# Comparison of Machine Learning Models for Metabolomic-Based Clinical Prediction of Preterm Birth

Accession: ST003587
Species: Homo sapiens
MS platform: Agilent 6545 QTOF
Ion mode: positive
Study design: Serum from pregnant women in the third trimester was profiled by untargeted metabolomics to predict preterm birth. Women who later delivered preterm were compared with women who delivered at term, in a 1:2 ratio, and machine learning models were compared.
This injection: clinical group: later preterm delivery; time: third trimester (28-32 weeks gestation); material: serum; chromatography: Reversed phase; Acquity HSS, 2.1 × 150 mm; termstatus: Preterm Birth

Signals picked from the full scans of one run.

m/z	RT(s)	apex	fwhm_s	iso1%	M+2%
593.385	456	1.6e3	9	-	-
122.964	456	8.5e2	94	-	-
68.993	456	1.9e3	90	-	-
148.562	456	1.3e3	4	-	-
374.728	456	1.1e3	9	-	-
407.203	456	4.1e3	6	-	-
199.132	456	1.1e3	4	-	-
239.124	457	3.1e3	4	-	-
89.507	457	2.3e3	116	-	-
549.358	457	8.9e2	10	-	-
289.176	457	1.9e3	4	16	-
288.289	458	1.8e3	4	16	-
304.283	458	1.2e3	6	-	-
535.307	458	1.2e3	13	-	-
421.182	458	1.0e3	7	30	-
364.248	458	9.6e2	3	-	-
409.218	459	3.1e3	4	18	-
505.333	459	3.1e3	7	32	-
367.171	459	1.3e3	4	22	-
335.182	459	3.4e3	4	17	-
491.281	459	1.5e3	16	49	-
172.169	459	1.2e3	4	-	-
579.333	459	8.2e2	13	-	-
231.097	460	8.8e2	4	-	-
425.242	460	1.3e3	11	23	-
133.557	460	1.3e3	4	-	-
286.143	460	4.4e3	4	17	-
469.268	460	1.5e3	11	44	-
132.003	461	2.4e3	87	-	-
277.140	461	2.1e3	5	-	-
557.320	461	9.5e2	9	54	-
98.096	461	8.7e2	4	-	-
315.215	461	3.4e3	7	17	-
513.294	461	1.2e3	10	53	-
186.091	462	8.9e2	4	-	-
268.188	462	1.4e3	9	-	-
289.141	462	1.6e3	4	15	-
240.231	462	1.4e3	4	-	-
181.122	462	1.1e3	4	-	-
228.195	463	3.5e3	8	-	-
203.104	463	1.9e3	4	-	-
365.276	463	1.4e3	3	26	-
285.256	463	3.7e3	4	24	-
395.202	463	8.2e2	5	-	-
519.291	463	1.1e3	3	25	-
231.062	464	1.7e3	4	-	-
297.130	464	1.7e3	4	-	-
279.156	464	1.5e3	9	19	-
304.283	464	6.4e3	3	15	-
331.114	464	1.2e3	4	-	-
397.181	464	1.2e3	6	-	-
259.093	465	4.9e3	4	11	-
237.145	465	1.8e3	4	-	-
333.164	465	1.5e3	5	-	-
423.197	465	1.4e3	4	19	-
164.077	465	1.2e3	3	-	-
289.200	465	4.3e3	3	14	-
271.189	465	4.3e3	3	17	-
208.133	465	3.2e3	4	13	-
184.590	465	1.8e3	3	29	-
302.268	466	3.2e3	4	-	-
329.194	466	8.0e2	4	-	-
180.101	466	7.9e2	4	-	-
441.208	467	1.0e3	4	-	-
255.167	467	3.3e3	4	-	-
363.212	467	8.8e2	6	-	-
125.986	468	3.7e3	122	-	-
263.161	469	2.5e3	7	-	-
172.170	469	1.4e3	4	-	-
214.252	469	8.1e2	7	-	-
281.171	470	1.6e3	14	-	-
339.176	470	1.3e3	5	-	-
313.161	470	1.1e3	4	-	-
334.154	470	2.4e3	3	22	-
356.135	470	1.4e3	3	-	-
255.065	470	9.0e2	3	-	-
645.390	471	1.2e3	9	67	-
405.186	471	9.3e2	5	-	-
119.067	471	7.9e2	4	-	-
180.136	471	3.0e3	3	8	-
178.159	471	1.2e3	3	-	-
580.368	471	1.2e3	12	-	-
250.114	472	2.2e3	4	-	-
667.418	472	1.5e3	11	-	-
391.208	472	1.3e3	6	28	-
253.176	472	1.1e3	4	-	-
443.262	472	1.1e3	4	-	-
461.272	472	1.0e3	5	-	-
624.394	472	7.9e2	11	-	-
247.166	472	1.2e3	3	-	-
286.273	472	9.4e2	9	-	-
486.362	472	1.5e3	10	-	-
251.124	472	1.5e3	5	-	-
576.874	472	1.0e3	10	58	-
623.391	472	2.8e3	11	-	-
535.827	472	2.6e3	10	-	-
554.860	472	1.2e3	8	63	-
200.164	472	7.9e2	4	-	-
579.364	473	4.8e3	11	-	-
411.197	473	3.0e3	4	20	-
